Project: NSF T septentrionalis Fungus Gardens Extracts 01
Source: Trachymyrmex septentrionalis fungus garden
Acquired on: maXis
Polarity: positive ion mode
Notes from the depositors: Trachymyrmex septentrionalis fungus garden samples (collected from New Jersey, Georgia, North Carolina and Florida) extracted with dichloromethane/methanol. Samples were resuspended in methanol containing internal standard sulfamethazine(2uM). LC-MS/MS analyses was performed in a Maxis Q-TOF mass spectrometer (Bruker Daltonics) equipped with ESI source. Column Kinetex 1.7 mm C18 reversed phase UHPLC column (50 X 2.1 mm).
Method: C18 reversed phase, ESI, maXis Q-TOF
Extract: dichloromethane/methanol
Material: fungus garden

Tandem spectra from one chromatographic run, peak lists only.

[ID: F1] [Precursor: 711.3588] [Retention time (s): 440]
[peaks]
197.1260; 15% / 217.1229; 100% / 219.0992; 14% / 235.1311; 22% /
277.1600; 16% / 295.1549; 47% / 295.2078; 13% / 337.2821; 14% /
340.1998; 15% / 355.1729; 33% / 385.2319; 16% / 399.2795; 16% /
428.0630; 13% / 479.2085; 13% / 521.2501; 13% / 537.4987; 22% /
538.4893; 25% / 539.2076; 24% / 651.3317; 17% / 653.3813; 14% /
709.3434; 17% / 711.3530; 64%

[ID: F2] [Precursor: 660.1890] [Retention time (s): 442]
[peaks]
497.1552; 7% / 499.1526; 7% / 524.1348; 6% / 525.1438; 7% /
526.1324; 6% / 542.1746; 4% / 557.1631; 5% / 557.2086; 5% /
596.1758; 6% / 597.1637; 73% / 598.1688; 74% / 599.1663; 100% /
600.1669; 32% / 601.1695; 7% / 628.1524; 19% / 629.1508; 14% /
630.1514; 14% / 631.1566; 8% / 644.1635; 5% / 657.1847; 12% /
658.1824; 7% / 660.1873; 4%

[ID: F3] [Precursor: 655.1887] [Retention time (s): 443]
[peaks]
495.1471; 4% / 496.1549; 5% / 520.2043; 5% / 522.1364; 8% /
555.1712; 4% / 595.1690; 100% / 596.1719; 22% / 597.1653; 51% /
598.1647; 17% / 599.1671; 11% / 626.1490; 17% / 627.2247; 4% /
637.2682; 4% / 653.3002; 14% / 655.1882; 10%

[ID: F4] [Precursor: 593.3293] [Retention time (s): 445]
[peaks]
172.1152; 11% / 178.0752; 10% / 265.1194; 11% / 288.8939; 9% /
318.0709; 8% / 348.2747; 10% / 402.2665; 8% / 485.2340; 8% /
491.3479; 8% / 518.3227; 7% / 519.2314; 8% / 525.2484; 8% /
535.2913; 10% / 542.2950; 9% / 555.3443; 10% / 557.3367; 9% /
559.3278; 8% / 565.2908; 10% / 590.5581; 8% / 591.2733; 11% /
591.3253; 8% / 593.3283; 100%

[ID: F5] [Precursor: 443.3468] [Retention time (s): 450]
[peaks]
187.1547; 63% / 189.1734; 66% / 201.1610; 55% / 211.1452; 90% /
217.1931; 65% / 229.1966; 76% / 237.1144; 83% / 243.1796; 61% /
248.1387; 69% / 251.1845; 69% / 255.1734; 71% / 257.1870; 89% /
279.2200; 58% / 285.1866; 74% / 297.2255; 90% / 322.2372; 70% /
329.2841; 65% / 390.6658; 60% / 398.3569; 57% / 405.3163; 100% /
425.3475; 60% / 441.3417; 54%

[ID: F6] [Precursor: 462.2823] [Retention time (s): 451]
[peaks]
162.9190; 13% / 181.1189; 41% / 184.0767; 15% / 185.1295; 17% /
202.0827; 21% / 208.1023; 18% / 208.1340; 61% / 209.1422; 20% /
213.0958; 17% / 239.1493; 16% / 240.1496; 15% / 255.1693; 22% /
268.9811; 15% / 290.1377; 48% / 292.2111; 20% / 350.1586; 57% /
352.0706; 16% / 361.2115; 20% / 381.2402; 17% / 401.3087; 30% /
402.2580; 24% / 462.2878; 100%

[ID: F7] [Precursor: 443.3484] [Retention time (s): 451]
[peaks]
183.0797; 49% / 189.1663; 36% / 215.1794; 39% / 221.0446; 32% /
227.1354; 42% / 237.1102; 100% / 250.0920; 47% / 253.1883; 34% /
255.1629; 36% / 257.1484; 40% / 265.1518; 42% / 269.1861; 43% /
273.1815; 42% / 285.0720; 32% / 291.2771; 44% / 341.3311; 34% /
343.2631; 32% / 355.2941; 34% / 406.3165; 40% / 411.3419; 41% /
423.3256; 33% / 425.2851; 37%

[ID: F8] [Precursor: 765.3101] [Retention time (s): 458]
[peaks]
181.0574; 12% / 209.1275; 11% / 259.0927; 15% / 283.2086; 11% /
311.2577; 11% / 320.2471; 11% / 325.7599; 11% / 334.1979; 17% /
450.2145; 13% / 506.2694; 11% / 519.2936; 16% / 531.2509; 21% /
539.3112; 14% / 559.2231; 32% / 586.5178; 12% / 591.2568; 100% /
592.2704; 36% / 593.2595; 11% / 593.3122; 13% / 623.2435; 14% /
747.4706; 12% / 765.3144; 36%

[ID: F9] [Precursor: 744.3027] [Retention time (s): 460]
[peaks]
460.2326; 13% / 461.2343; 6% / 492.2515; 15% / 493.2505; 4% /
505.2256; 9% / 506.2260; 5% / 515.2480; 5% / 519.2348; 6% /
520.2434; 38% / 521.2474; 22% / 531.2397; 39% / 532.2427; 14% /
533.2447; 6% / 559.2347; 30% / 560.2335; 7% / 591.2593; 100% /
592.2626; 44% / 593.2617; 16% / 686.2833; 4% / 744.3002; 6%

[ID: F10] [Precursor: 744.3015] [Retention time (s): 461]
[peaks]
195.0025; 6% / 238.9323; 5% / 310.1412; 6% / 404.0957; 6% /
460.2245; 17% / 461.2292; 6% / 462.2257; 7% / 492.2491; 12% /
505.2292; 13% / 520.2433; 59% / 521.2478; 12% / 531.2395; 40% /
533.2455; 10% / 553.2200; 8% / 559.2371; 20% / 561.2254; 5% /
591.2617; 100% / 592.2621; 55% / 593.2661; 14% / 685.2916; 11% /
741.3476; 7% / 742.4966; 5%

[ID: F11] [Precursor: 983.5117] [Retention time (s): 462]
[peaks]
203.1261; 14% / 381.2562; 12% / 391.6609; 12% / 397.1621; 13% /
507.2715; 48% / 508.2821; 29% / 509.2750; 33% / 511.3054; 18% /
513.3333; 14% / 553.2169; 100% / 554.2227; 45% / 555.2325; 13% /
597.2058; 13% / 613.3081; 11% / 629.2349; 53% / 630.2451; 19% /
822.5595; 12% / 889.9926; 14% / 921.4341; 12% / 923.4449; 14% /
977.1566; 12% / 981.4680; 55%

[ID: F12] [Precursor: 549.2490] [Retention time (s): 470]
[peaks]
246.1146; 3% / 446.2450; 3% / 448.2213; 4% / 449.2206; 5% /
460.2210; 4% / 461.1934; 4% / 461.2302; 4% / 463.2143; 5% /
464.2168; 4% / 476.2213; 4% / 479.2343; 5% / 493.2564; 19% /
494.2472; 4% / 495.2721; 5% / 521.2549; 56% / 522.2626; 25% /
523.2673; 8% / 531.2315; 7% / 533.2538; 30% / 534.2568; 13% /
547.4026; 3% / 549.2493; 100%

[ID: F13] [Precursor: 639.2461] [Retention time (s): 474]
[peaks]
462.3301; 5% / 501.1921; 6% / 520.2007; 5% / 534.2153; 7% /
535.2251; 11% / 537.2104; 8% / 538.2283; 5% / 539.2175; 6% /
551.2275; 7% / 552.2360; 9% / 561.2427; 37% / 562.2160; 11% /
562.2537; 14% / 577.2365; 5% / 579.2349; 12% / 580.2488; 10% /
587.2310; 6% / 589.2368; 5% / 607.2501; 7% / 621.2504; 12% /
622.2367; 12% / 639.2456; 100%

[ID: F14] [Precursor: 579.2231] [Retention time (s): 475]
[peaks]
301.1700; 6% / 347.1515; 5% / 357.0985; 5% / 409.3373; 5% /
434.2087; 6% / 491.2599; 5% / 492.2382; 7% / 506.1891; 10% /
507.2418; 8% / 517.2257; 100% / 518.2210; 38% / 519.2415; 7% /
523.2249; 6% / 523.2652; 6% / 535.2364; 34% / 536.2338; 9% /
550.2789; 6% / 551.2296; 15% / 552.2371; 7% / 562.2554; 6% /
577.2674; 7% / 579.2213; 43%

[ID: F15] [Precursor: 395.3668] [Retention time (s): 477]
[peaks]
185.1329; 28% / 187.1528; 14% / 199.1503; 18% / 201.1594; 16% /
202.1797; 19% / 213.1622; 39% / 214.1736; 20% / 217.1922; 16% /
227.1779; 61% / 230.9884; 22% / 241.1977; 33% / 247.0718; 16% /
274.2626; 13% / 275.2732; 17% / 288.2804; 17% / 289.2810; 16% /
301.2949; 29% / 302.3035; 15% / 320.0926; 18% / 339.3215; 17% /
393.2416; 16% / 395.3724; 100%

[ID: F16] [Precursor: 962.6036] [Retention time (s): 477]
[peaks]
207.1019; 5% / 248.1383; 5% / 291.1896; 4% / 348.1502; 5% /
388.1591; 4% / 443.3512; 5% / 488.2399; 7% / 511.3419; 4% /
600.3154; 9% / 630.3408; 5% / 635.3624; 5% / 645.2357; 4% /
649.3854; 5% / 661.8016; 4% / 667.8335; 4% / 736.8770; 4% /
811.5063; 6% / 813.0095; 4% / 868.5358; 8% / 905.5633; 5% /
958.0061; 5% / 962.5984; 100%

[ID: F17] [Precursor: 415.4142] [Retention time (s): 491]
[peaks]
200.1522; 13% / 209.0861; 11% / 213.1655; 9% / 216.1845; 13% /
227.0877; 9% / 228.1723; 8% / 229.1550; 11% / 243.1246; 13% /
276.2655; 12% / 279.2902; 8% / 313.1506; 6% / 336.9021; 5% /
378.3315; 8% / 381.2029; 11% / 395.3274; 12% / 413.3191; 100%

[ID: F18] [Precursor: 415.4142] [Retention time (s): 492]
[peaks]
160.1060; 12% / 175.1547; 13% / 182.0585; 8% / 193.0850; 16% /
203.1752; 18% / 209.1143; 13% / 210.1374; 10% / 221.1352; 8% /
223.1727; 11% / 246.9885; 8% / 273.1407; 8% / 280.0401; 15% /
331.2841; 8% / 333.3549; 14% / 337.2917; 8% / 361.3794; 11% /
370.2671; 9% / 392.2160; 8% / 395.3604; 15% / 396.3665; 8% /
413.3237; 100% / 413.3766; 18%

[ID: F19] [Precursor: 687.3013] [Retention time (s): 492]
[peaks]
194.0831; 19% / 203.0670; 30% / 209.1139; 22% / 229.9810; 26% /
389.1935; 19% / 394.9853; 22% / 411.2711; 29% / 511.4768; 26% /
528.4349; 36% / 559.2355; 25% / 585.2556; 22% / 600.2853; 19% /
603.1918; 21% / 618.2180; 22% / 626.2783; 22% / 627.2750; 41% /
655.2828; 19% / 656.2743; 22% / 669.2861; 36% / 670.2947; 32% /
685.3191; 24% / 687.3111; 100%

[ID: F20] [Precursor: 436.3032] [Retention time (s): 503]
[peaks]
184.0700; 13% / 189.1590; 9% / 215.0706; 18% / 237.1621; 9% /
241.1554; 11% / 248.9862; 12% / 268.1837; 14% / 285.1794; 18% /
285.2376; 14% / 302.2946; 10% / 328.2795; 17% / 359.3154; 12% /
371.1898; 9% / 397.3262; 7% / 434.4070; 9% / 436.3051; 100%

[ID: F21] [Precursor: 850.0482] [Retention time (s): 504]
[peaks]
593.2648; 4% / 675.9775; 5% / 808.0001; 100% / 808.9990; 14% /
847.5330; 5% / 848.4777; 12%

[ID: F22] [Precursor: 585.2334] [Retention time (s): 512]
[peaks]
195.1696; 10% / 264.1248; 9% / 290.1752; 9% / 421.2548; 44% /
467.2082; 21% / 468.2166; 100% / 469.2139; 42% / 481.2198; 12% /
486.2133; 12% / 494.1930; 45% / 495.1980; 25% / 498.2278; 13% /
509.2232; 17% / 511.2015; 13% / 525.2131; 12% / 526.2162; 14% /
550.2543; 19% / 551.2547; 22% / 554.2819; 11% / 582.2816; 44% /
583.2836; 29% / 585.2313; 80%

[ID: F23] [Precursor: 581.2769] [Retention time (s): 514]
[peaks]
235.1659; 3% / 271.1752; 2% / 307.2067; 2% / 335.1932; 2% /
468.2124; 2% / 476.2200; 4% / 477.2290; 3% / 478.2714; 2% /
489.2064; 2% / 503.2435; 4% / 521.2505; 7% / 537.2845; 7% /
548.2372; 3% / 549.2463; 29% / 550.2514; 18% / 551.2544; 9% /
552.2684; 3% / 553.2782; 8% / 566.9193; 2% / 579.2610; 12% /
579.3962; 4% / 581.2750; 100%

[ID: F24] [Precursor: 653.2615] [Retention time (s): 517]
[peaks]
481.1995; 4% / 507.1991; 4% / 508.2441; 6% / 536.2372; 6% /
540.2431; 9% / 551.2268; 8% / 562.2151; 7% / 566.2458; 8% /
567.2613; 6% / 579.2230; 59% / 580.2277; 23% / 593.2498; 7% /
594.2494; 90% / 595.2511; 27% / 596.2524; 13% / 621.2365; 30% /
622.2400; 16% / 623.2368; 7% / 635.2816; 4% / 651.4044; 5% /
651.4528; 6% / 653.2589; 100%

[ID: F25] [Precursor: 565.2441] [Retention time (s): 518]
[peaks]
420.2297; 4% / 421.2390; 4% / 492.2173; 5% / 493.2642; 5% /
503.2425; 15% / 504.2454; 11% / 507.2735; 7% / 521.2516; 11% /
522.2578; 6% / 535.2655; 34% / 536.2740; 15% / 537.2482; 7% /
563.2645; 100% / 565.2426; 47%

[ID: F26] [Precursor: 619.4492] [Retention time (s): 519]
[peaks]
177.1614; 11% / 181.0986; 13% / 193.0849; 12% / 310.3137; 20% /
329.2802; 13% / 363.1939; 17% / 368.2727; 10% / 399.3205; 10% /
411.3597; 47% / 412.3597; 21% / 417.2664; 15% / 430.2481; 13% /
476.2981; 10% / 519.2491; 14% / 557.3974; 14% / 561.2546; 21% /
602.4205; 10% / 602.6132; 10% / 602.7581; 11% / 617.2362; 25% /
617.4136; 100% / 619.4556; 22%

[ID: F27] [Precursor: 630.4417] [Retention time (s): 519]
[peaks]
187.1471; 41% / 244.1163; 40% / 263.2376; 41% / 287.1855; 38% /
307.2697; 48% / 314.2133; 42% / 389.2440; 100% / 390.2544; 65% /
447.2839; 46% / 447.3151; 61% / 449.2855; 69% / 460.2694; 65% /
505.3298; 95% / 516.2117; 44% / 523.7080; 47% / 526.2787; 40% /
546.3800; 46% / 551.2617; 39% / 554.5233; 47% / 556.6262; 40% /
563.3659; 78% / 564.3848; 48%

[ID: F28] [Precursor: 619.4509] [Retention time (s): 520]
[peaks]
173.1377; 20% / 209.0974; 19% / 233.1726; 26% / 265.1581; 17% /
292.2206; 20% / 319.2234; 39% / 321.2368; 14% / 333.1378; 16% /
364.3578; 25% / 463.3148; 14% / 475.2227; 37% / 504.3313; 17% /
540.2447; 25% / 553.4564; 16% / 561.2479; 100% / 562.2610; 28% /
562.3110; 21% / 563.2598; 47% / 589.2342; 17% / 602.4149; 18% /
617.4092; 70% / 617.4807; 34%

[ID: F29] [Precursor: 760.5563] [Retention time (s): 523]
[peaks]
184.0740; 100% / 233.2273; 23% / 245.2228; 22% / 261.2223; 28% /
272.2536; 82% / 273.2277; 56% / 273.2567; 39% / 274.2611; 34% /
275.2418; 39% / 290.2433; 72% / 291.2404; 26% / 292.2376; 38% /
308.2554; 34% / 394.3435; 24% / 410.3228; 23% / 436.3635; 22% /
528.3391; 25% / 562.4807; 26% / 597.4920; 29% / 598.4915; 49% /
599.4888; 32% / 758.4539; 28%

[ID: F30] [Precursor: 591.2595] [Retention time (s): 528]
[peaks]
474.2420; 1% / 487.2505; 1% / 503.1978; 1% / 517.2130; 1% /
531.2422; 8% / 532.2384; 3% / 533.2541; 2% / 547.2730; 2% /
548.2691; 1% / 559.2281; 1% / 563.2642; 2% / 589.2546; 1% /
591.2592; 100%

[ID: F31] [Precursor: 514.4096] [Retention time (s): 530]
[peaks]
176.0893; 63% / 177.0541; 17% / 201.1599; 19% / 245.1525; 20% /
310.1771; 20% / 313.1321; 23% / 326.3320; 19% / 348.2968; 20% /
391.8248; 23% / 412.3603; 25% / 426.3319; 19% / 432.4591; 28% /
457.2787; 19% / 460.3702; 35% / 461.3918; 25% / 478.3842; 35% /
490.1797; 24% / 496.3538; 19% / 496.4031; 89% / 497.3980; 22% /
512.5209; 47% / 514.4060; 100%

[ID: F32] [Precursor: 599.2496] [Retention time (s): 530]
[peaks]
192.0419; 13% / 200.1588; 14% / 211.0868; 12% / 224.1295; 15% /
233.1992; 11% / 271.1375; 12% / 481.2231; 95% / 482.2289; 39% /
507.2018; 22% / 512.2457; 63% / 525.2162; 19% / 526.2104; 12% /
536.2081; 18% / 539.2259; 45% / 540.2474; 27% / 557.3826; 12% /
567.2206; 95% / 568.2275; 33% / 571.2692; 12% / 596.4890; 13% /
597.3979; 11% / 599.2495; 100%

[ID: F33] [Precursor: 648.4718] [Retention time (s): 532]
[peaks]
173.1305; 16% / 264.2630; 15% / 282.2764; 19% / 324.0518; 16% /
362.3479; 21% / 364.3586; 100% / 365.3541; 22% / 399.3745; 17% /
437.2936; 15% / 508.4008; 15% / 551.3096; 17% / 552.4966; 18% /
568.4090; 19% / 569.4177; 45% / 590.3985; 53% / 591.2704; 26% /
629.4327; 24% / 645.4362; 24% / 646.2526; 20% / 646.4156; 17% /
646.4557; 37% / 646.5393; 18%

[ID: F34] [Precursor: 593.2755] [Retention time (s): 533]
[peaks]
184.0798; 4% / 191.1038; 3% / 232.0307; 3% / 284.1082; 4% /
310.3261; 3% / 311.1578; 4% / 377.3421; 3% / 449.3371; 3% /
460.2175; 4% / 478.2329; 4% / 505.2218; 4% / 533.2551; 27% /
534.2536; 10% / 549.3602; 3% / 565.2829; 4% / 590.3732; 3% /
590.5533; 4% / 591.2626; 11% / 591.3478; 4% / 591.3873; 5% /
591.5687; 3% / 593.2766; 100%

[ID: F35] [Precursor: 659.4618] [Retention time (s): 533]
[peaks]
291.2182; 31% / 299.1253; 26% / 323.1064; 22% / 331.2061; 45% /
338.2898; 22% / 345.2538; 27% / 389.2466; 100% / 390.2629; 21% /
447.2878; 57% / 448.4577; 22% / 461.4904; 21% / 503.3202; 24% /
505.3283; 80% / 514.3085; 26% / 515.2623; 20% / 563.3674; 41% /
563.5011; 22% / 575.2921; 27% / 621.4197; 27% / 657.4012; 30% /
657.4402; 33% / 657.4917; 31%

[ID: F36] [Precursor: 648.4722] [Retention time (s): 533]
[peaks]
285.1492; 10% / 305.0860; 9% / 344.1677; 8% / 351.1480; 7% /
364.3594; 100% / 365.3633; 20% / 466.2192; 9% / 478.2847; 8% /
479.3432; 9% / 490.3731; 8% / 535.2630; 10% / 557.2382; 7% /
563.4351; 8% / 568.4115; 22% / 569.4191; 15% / 589.4819; 9% /
590.4000; 33% / 591.2562; 38% / 592.2591; 9% / 645.2604; 9% /
645.4587; 9% / 646.4411; 21%

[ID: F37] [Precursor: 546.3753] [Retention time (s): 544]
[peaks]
185.1332; 4% / 201.0779; 5% / 216.1747; 4% / 220.1260; 4% /
254.0260; 4% / 265.0717; 5% / 279.1723; 5% / 304.3127; 4% /
374.2314; 6% / 378.1864; 6% / 411.3479; 5% / 427.2251; 4% /
432.2395; 9% / 434.2601; 20% / 488.2987; 6% / 489.3178; 8% /
490.3110; 4% / 517.2559; 6% / 543.4684; 5% / 544.3683; 11% /
544.4919; 6% / 546.3765; 100%

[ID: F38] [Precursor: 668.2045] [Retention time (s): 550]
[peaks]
494.1560; 8% / 520.1333; 17% / 521.1385; 8% / 522.1404; 10% /
608.1834; 100% / 609.1852; 38% / 610.1812; 54% / 611.1807; 9% /
668.2010; 8%

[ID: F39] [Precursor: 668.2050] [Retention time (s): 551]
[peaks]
217.1474; 8% / 246.1415; 8% / 261.1227; 9% / 266.1430; 18% /
298.2856; 9% / 364.3674; 11% / 494.1494; 22% / 496.1626; 11% /
520.1298; 13% / 521.1386; 24% / 522.1400; 16% / 580.1849; 8% /
599.4329; 13% / 600.4261; 10% / 608.1813; 100% / 609.1877; 24% /
610.1758; 36% / 611.1841; 17% / 665.3574; 13% / 665.4637; 21% /
666.4503; 10% / 666.4984; 8%

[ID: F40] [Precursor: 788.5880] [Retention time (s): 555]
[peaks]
184.0733; 100% / 257.2285; 23% / 260.2408; 20% / 273.2261; 31% /
274.2540; 42% / 275.2353; 46% / 276.2395; 21% / 280.2570; 19% /
290.2509; 65% / 291.2484; 26% / 292.2652; 20% / 300.2881; 97% /
301.2899; 22% / 308.2599; 42% / 378.3340; 23% / 464.3743; 32% /
556.5082; 34% / 572.5143; 19% / 574.5142; 47% / 591.5210; 22% /
603.5312; 26% / 631.5673; 29%

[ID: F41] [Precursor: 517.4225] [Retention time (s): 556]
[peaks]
375.2859; 48% / 376.2920; 8% / 377.2941; 2% / 517.4230; 100%

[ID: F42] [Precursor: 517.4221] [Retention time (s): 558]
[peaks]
205.0491; 3% / 215.1423; 3% / 235.0124; 3% / 237.1723; 3% /
251.1960; 4% / 256.0962; 4% / 264.2050; 3% / 276.1148; 3% /
294.9501; 3% / 295.0577; 4% / 316.1833; 3% / 331.1633; 3% /
348.2639; 3% / 375.2847; 40% / 378.1042; 3% / 395.3682; 3% /
403.1110; 3% / 412.3879; 4% / 415.2760; 3% / 514.5449; 3% /
515.4117; 4% / 517.4208; 100%

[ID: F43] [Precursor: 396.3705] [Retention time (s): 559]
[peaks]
171.1168; 22% / 175.1460; 13% / 185.1317; 72% / 187.1507; 14% /
199.1487; 100% / 201.1628; 25% / 203.1775; 17% / 213.1643; 38% /
214.1672; 14% / 215.1794; 21% / 227.1792; 13% / 227.2016; 14% /
241.1942; 34% / 247.2455; 37% / 255.2083; 50% / 261.2602; 20% /
275.2730; 27% / 287.2750; 16% / 313.2895; 18% / 327.2984; 16% /
329.3205; 15% / 396.3701; 61%

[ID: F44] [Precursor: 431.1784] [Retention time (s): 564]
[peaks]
177.1047; 2% / 178.0945; 3% / 179.0045; 3% / 194.9957; 2% /
197.1366; 2% / 205.1250; 4% / 205.1897; 2% / 206.1254; 2% /
207.2096; 2% / 214.9901; 2% / 219.1351; 2% / 225.1550; 2% /
354.2369; 2% / 373.2334; 2% / 379.3333; 2% / 394.4393; 2% /
411.3632; 3% / 415.1471; 4% / 415.3606; 2% / 416.1558; 5% /
429.2774; 2% / 431.1776; 100%

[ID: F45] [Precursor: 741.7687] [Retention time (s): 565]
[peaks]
194.9996; 9% / 197.2274; 9% / 211.2409; 8% / 233.1491; 8% /
300.1599; 11% / 353.3754; 51% / 354.3818; 9% / 371.3862; 100% /
372.3932; 18% / 373.3997; 7% / 379.2243; 17% / 491.3531; 12% /
551.3674; 11% / 551.5093; 30% / 552.5098; 11% / 603.5408; 20% /
663.4868; 15% / 664.5074; 11% / 685.4705; 26% / 739.4327; 7% /
739.4929; 9% / 739.5483; 13%

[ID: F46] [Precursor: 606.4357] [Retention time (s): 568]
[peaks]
190.1306; 15% / 217.1201; 14% / 234.1443; 14% / 235.1364; 41% /
258.1493; 58% / 276.1613; 85% / 277.1590; 12% / 294.1738; 14% /
322.1659; 100% / 323.1667; 18% / 336.1866; 49% / 364.1773; 13% /
365.1830; 13% / 382.1874; 15% / 434.2892; 74% / 435.2846; 15% /
460.2235; 12% / 494.3120; 18% / 547.2720; 56% / 548.2751; 19% /
603.5621; 10% / 606.4291; 22%

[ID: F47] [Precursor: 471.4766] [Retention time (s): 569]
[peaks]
189.1562; 14% / 193.0901; 14% / 195.0659; 15% / 206.1957; 15% /
207.2147; 24% / 208.2073; 17% / 222.2316; 19% / 250.2499; 15% /
264.1126; 31% / 273.2010; 17% / 277.2903; 26% / 278.2913; 15% /
303.2958; 16% / 361.3764; 14% / 374.3012; 17% / 399.3185; 12% /
417.4397; 40% / 418.4618; 19% / 419.4663; 18% / 424.3757; 18% /
435.4610; 16% / 469.3873; 100%

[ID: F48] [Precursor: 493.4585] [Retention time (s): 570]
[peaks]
191.0726; 10% / 218.0985; 9% / 221.0810; 10% / 221.1757; 11% /
228.1524; 12% / 235.1721; 9% / 240.1366; 12% / 275.2758; 9% /
277.1482; 8% / 370.0487; 10% / 379.2091; 17% / 403.3958; 12% /
418.3107; 9% / 428.3044; 9% / 435.4765; 9% / 436.3508; 14% /
459.3958; 15% / 469.3597; 10% / 474.3496; 9% / 490.4523; 12% /
491.3340; 8% / 493.4611; 100%

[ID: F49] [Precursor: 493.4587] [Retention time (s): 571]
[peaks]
180.0598; 5% / 207.1055; 7% / 207.2165; 6% / 215.0537; 6% /
243.1323; 5% / 252.0875; 5% / 267.1333; 3% / 319.7885; 3% /
327.2963; 7% / 376.0986; 6% / 407.3439; 6% / 415.3266; 5% /
415.4183; 5% / 443.3385; 6% / 450.2290; 7% / 451.3538; 5% /
464.3086; 6% / 490.4543; 3% / 490.5123; 6% / 491.3523; 8% /
491.5340; 5% / 493.4591; 100%

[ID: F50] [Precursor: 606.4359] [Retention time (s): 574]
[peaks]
192.0662; 6% / 235.1361; 4% / 258.1479; 6% / 276.1595; 29% /
277.1623; 6% / 304.1559; 22% / 305.1555; 6% / 322.1645; 100% /
323.1690; 18% / 434.2887; 24% / 435.2943; 6% / 546.4174; 10% /
547.2731; 12% / 548.2657; 6% / 606.4326; 10%

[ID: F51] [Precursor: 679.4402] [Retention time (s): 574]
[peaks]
193.0913; 9% / 209.0827; 8% / 211.1447; 5% / 221.0788; 10% /
239.0901; 66% / 240.0930; 7% / 257.0979; 15% / 293.1833; 6% /
306.1853; 4% / 313.1695; 11% / 390.1544; 5% / 534.4577; 5% /
537.4798; 8% / 567.3023; 11% / 617.4017; 5% / 618.4074; 8% /
619.4224; 10% / 625.5856; 5% / 676.4024; 6% / 676.4502; 14% /
677.4233; 31% / 679.4384; 100%

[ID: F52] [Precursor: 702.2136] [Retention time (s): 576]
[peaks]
223.0628; 30% / 224.0653; 10% / 225.0455; 23% / 266.9970; 11% /
281.0495; 13% / 282.0570; 6% / 285.0078; 24% / 299.0623; 44% /
300.0627; 13% / 301.0573; 10% / 341.0151; 11% / 355.0707; 100% /
356.0692; 33% / 357.0685; 18% / 359.0291; 55% / 360.0299; 13% /
361.0259; 8% / 371.1024; 16% / 373.0857; 8% / 429.0878; 17% /
430.0892; 9% / 529.3666; 7%

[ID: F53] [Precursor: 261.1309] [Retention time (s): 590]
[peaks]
184.1039; 16% / 203.1779; 8% / 261.1326; 100%

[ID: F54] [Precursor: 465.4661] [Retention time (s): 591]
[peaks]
177.1667; 43% / 209.0109; 22% / 219.2128; 97% / 220.2218; 22% /
223.0594; 24% / 225.0466; 36% / 233.2303; 38% / 237.2177; 88% /
247.2453; 55% / 248.2483; 34% / 251.2367; 23% / 261.2626; 44% /
265.2517; 100% / 267.9998; 28% / 281.0551; 31% / 289.2876; 34% /
299.0593; 44% / 300.0635; 42% / 303.3050; 29% / 317.3173; 23% /
429.4424; 48% / 430.4432; 57%

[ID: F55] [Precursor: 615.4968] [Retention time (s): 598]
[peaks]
204.1106; 19% / 221.0855; 54% / 235.0947; 21% / 256.1837; 20% /
277.1451; 19% / 281.1015; 21% / 302.2610; 19% / 332.2891; 31% /
371.3210; 20% / 389.3342; 22% / 393.2809; 19% / 474.2018; 18% /
507.2542; 20% / 541.4622; 19% / 577.5098; 19% / 580.6425; 19% /
589.2504; 22% / 596.5793; 19% / 612.5611; 22% / 613.4948; 26% /
613.5536; 31% / 615.4904; 100%

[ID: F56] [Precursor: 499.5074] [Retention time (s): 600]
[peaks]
181.0548; 16% / 187.1659; 14% / 190.1686; 19% / 193.1964; 28% /
201.0526; 15% / 205.1988; 16% / 207.0688; 15% / 207.2241; 16% /
217.1985; 24% / 218.2012; 13% / 219.2083; 43% / 222.2296; 17% /
225.2204; 22% / 233.2320; 26% / 237.2175; 19% / 259.2311; 19% /
259.2453; 18% / 312.2013; 17% / 336.3393; 15% / 445.4753; 100% /
447.4683; 14% / 497.4856; 13%

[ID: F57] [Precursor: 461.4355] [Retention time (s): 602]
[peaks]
190.0950; 10% / 191.0722; 19% / 203.1161; 10% / 205.0891; 16% /
207.0296; 8% / 207.2109; 8% / 217.1961; 43% / 220.2081; 8% /
221.1939; 8% / 233.1142; 9% / 235.2048; 100% / 237.2190; 13% /
261.1898; 8% / 300.0584; 8% / 366.4111; 10% / 373.3333; 11% /
377.3547; 8% / 402.3486; 9% / 425.4203; 9% / 429.1412; 9% /
442.3755; 9% / 444.2844; 9%

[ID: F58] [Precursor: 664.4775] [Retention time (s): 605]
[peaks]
234.1557; 6% / 260.1291; 7% / 324.1461; 7% / 335.1981; 5% /
337.2766; 4% / 372.2534; 5% / 380.2070; 14% / 396.2380; 7% /
398.2111; 5% / 438.2340; 5% / 440.2303; 9% / 492.3374; 9% /
496.2778; 5% / 508.3564; 4% / 509.3744; 5% / 510.3428; 4% /
552.3531; 76% / 553.3546; 25% / 554.3537; 6% / 661.5368; 6% /
662.5028; 26% / 664.4774; 100%

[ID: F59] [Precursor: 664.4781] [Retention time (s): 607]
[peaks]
234.1475; 5% / 278.1408; 9% / 324.1470; 6% / 335.1995; 4% /
362.1910; 5% / 364.3555; 5% / 380.2045; 10% / 394.2242; 4% /
436.2661; 11% / 440.2224; 8% / 446.3293; 5% / 492.3283; 11% /
497.2937; 6% / 506.3515; 5% / 548.4055; 5% / 550.3630; 5% /
552.3518; 70% / 553.3518; 22% / 554.3519; 9% / 661.5394; 6% /
662.4985; 29% / 664.4750; 100%

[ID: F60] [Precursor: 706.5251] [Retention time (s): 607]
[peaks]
265.1809; 9% / 278.1392; 5% / 278.2155; 5% / 306.1342; 8% /
334.1295; 6% / 352.1445; 9% / 392.2757; 8% / 418.2653; 5% /
436.2722; 6% / 453.2058; 5% / 482.2780; 27% / 483.2916; 5% /
548.3911; 7% / 550.3989; 11% / 551.4062; 6% / 565.5122; 5% /
594.3979; 53% / 595.4029; 13% / 596.4117; 8% / 645.3760; 5% /
703.5210; 7% / 706.5226; 100%

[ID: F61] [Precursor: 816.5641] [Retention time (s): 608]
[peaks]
265.1083; 10% / 266.1133; 3% / 281.0944; 4% / 283.1197; 29% /
284.1175; 8% / 293.1714; 4% / 323.1121; 4% / 325.1240; 9% /
338.1509; 3% / 362.1607; 5% / 363.1627; 3% / 379.1771; 3% /
395.2421; 3% / 599.4933; 3% / 729.9550; 3% / 754.5558; 3% /
756.5340; 13% / 757.5435; 7% / 813.5814; 3% / 814.5410; 18% /
815.0323; 3% / 816.5584; 100%

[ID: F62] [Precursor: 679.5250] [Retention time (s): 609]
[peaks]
251.1337; 13% / 279.1331; 33% / 280.1352; 13% / 307.2043; 15% /
335.1955; 91% / 336.2010; 17% / 353.2099; 28% / 363.2601; 15% /
391.2590; 100% / 392.2606; 29% / 409.2710; 52% / 410.2775; 21% /
437.3356; 15% / 465.3315; 90% / 466.3320; 18% / 483.3435; 13% /
484.3467; 13% / 521.3916; 38% / 567.3997; 13% / 595.4661; 48% /
596.4659; 28% / 679.5217; 43%

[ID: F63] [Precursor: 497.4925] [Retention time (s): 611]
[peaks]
187.0371; 45% / 188.0435; 12% / 193.1914; 12% / 227.0645; 12% /
233.2272; 12% / 259.1761; 14% / 263.2820; 16% / 275.2809; 12% /
303.3106; 17% / 307.2143; 12% / 335.3415; 12% / 387.3964; 12% /
431.1389; 12% / 431.3603; 24% / 443.4635; 100% / 444.4643; 47% /
453.3338; 19% / 461.4759; 19% / 462.4719; 17% / 463.3203; 12% /
495.3910; 20% / 495.8091; 15%
